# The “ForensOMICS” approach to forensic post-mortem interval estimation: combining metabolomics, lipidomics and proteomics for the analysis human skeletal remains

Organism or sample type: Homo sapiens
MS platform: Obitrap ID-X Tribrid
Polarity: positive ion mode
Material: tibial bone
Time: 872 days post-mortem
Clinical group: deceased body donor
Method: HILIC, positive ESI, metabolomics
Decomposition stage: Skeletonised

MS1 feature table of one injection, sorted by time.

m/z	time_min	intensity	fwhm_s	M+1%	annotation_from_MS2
786.6293	1.68	5.0e5	4	38
612.5185	1.70	3.6e6	5	35	C36H70NO6+
577.4815	1.70	2.9e6	6	41	C36H65O5+
549.4505	1.70	1.0e6	6	30
375.3470	1.70	7.0e5	6	-
610.5028	1.71	2.1e6	6	29	C36H68NO6+
584.4878	1.71	9.3e5	5	41	C34H66NO6+
211.1090	1.71	4.9e5	5	-
361.3310	1.71	4.9e5	5	39
267.1714	1.72	1.9e6	4	12
173.4610	1.72	7.7e5	4	-
392.3736	1.73	6.2e5	4	-
338.3413	1.74	1.4e7	2	22	C22H44NO+
485.2893	1.74	1.2e7	4	32	C29H41O6+
502.3159	1.74	9.4e6	4	32
552.4828	1.74	3.8e6	3	32
543.3424	1.74	3.7e6	2	36
524.4514	1.74	3.3e6	3	32
575.4659	1.74	3.0e6	7	38	C36H63O5+
480.4256	1.74	2.9e6	4	28
508.4565	1.74	2.6e6	4	29
626.4976	1.74	2.2e6	9	39
651.4723	1.74	1.9e6	3	43
624.4824	1.74	1.8e6	6	37	C36H66NO7+
436.3994	1.74	1.5e6	5	25
573.4505	1.74	1.5e6	7	32
675.6752	1.74	1.4e6	4	48
644.5076	1.74	1.3e6	8	31
592.4926	1.74	1.2e6	5	-
628.5128	1.74	1.2e6	9	42
464.4305	1.74	1.2e6	5	29
507.2711	1.74	1.0e6	2	32
593.4759	1.74	1.0e6	7	38
595.4918	1.74	9.2e5	6	-
419.3732	1.74	9.1e5	6	-
608.4876	1.74	8.2e5	8	-
396.3472	1.74	8.1e5	3	25
398.3629	1.74	8.1e5	4	-
466.4098	1.74	7.5e5	6	31
441.3555	1.74	7.3e5	2	-
631.4537	1.74	7.1e5	9	42
633.4684	1.74	7.0e5	6	39
510.4357	1.74	7.0e5	4	-
670.5454	1.74	6.9e5	7	49
354.3365	1.74	6.7e5	4	-
422.3839	1.74	6.3e5	5	-
555.4398	1.74	6.0e5	6	-
669.4825	1.74	6.0e5	4	49
228.1954	1.74	5.9e5	5	-
629.4383	1.74	5.9e5	3	-
529.4063	1.74	5.8e5	2	-
468.3682	1.74	5.8e5	5	-
590.4771	1.74	5.6e5	4	-
590.4479	1.74	5.4e5	9	-
337.2004	1.74	5.3e5	4	-
636.4584	1.74	4.9e5	6	77
430.3313	1.74	4.9e5	2	-
295.2263	1.75	5.9e7	2	19	C18H31O3+
277.2158	1.75	4.1e7	2	19	C18H29O2+
279.2313	1.75	1.7e7	6	19	C18H31O2+
317.2083	1.75	1.4e7	2	18
640.5350	1.75	4.7e6	6	37
596.5087	1.75	4.6e6	3	43
330.2635	1.75	4.5e6	2	21
319.2242	1.75	4.2e6	2	15
568.4774	1.75	3.0e6	5	39
394.3527	1.75	2.2e6	4	-
299.2575	1.75	1.9e6	4	23
179.1427	1.75	1.2e6	2	-
377.3263	1.75	1.2e6	4	-
333.2994	1.75	1.1e6	4	-
344.2429	1.75	9.6e5	4	-
452.3945	1.75	9.3e5	3	27
251.2000	1.75	9.2e5	8	-
323.2575	1.75	9.0e5	3	-
336.3257	1.75	8.7e5	3	34
350.3263	1.75	8.6e5	4	17
353.2798	1.75	8.3e5	2	-
380.3373	1.75	8.1e5	5	-
321.2411	1.75	8.0e5	3	-	C20H33O3+
396.3109	1.75	8.0e5	2	-
183.1377	1.75	8.0e5	2	-
261.2209	1.75	7.9e5	2	-
259.2052	1.75	7.8e5	3	-
340.2843	1.75	7.4e5	7	-
412.3421	1.75	7.4e5	4	-
557.4555	1.75	6.6e5	8	37
611.4278	1.75	6.6e5	3	-
408.3683	1.75	6.5e5	4	-
241.1947	1.75	6.5e5	2	-
614.4466	1.75	6.4e5	3	-
399.3083	1.75	6.4e5	2	-
249.2209	1.75	5.8e5	2	-
439.3820	1.75	5.7e5	5	-
613.4431	1.75	5.4e5	3	-
305.2469	1.75	5.4e5	6	-
251.2365	1.75	5.0e5	3	-
333.1824	1.75	4.9e5	3	-
283.2626	1.78	3.4e6	6	19
173.4589	1.78	1.9e6	6	-
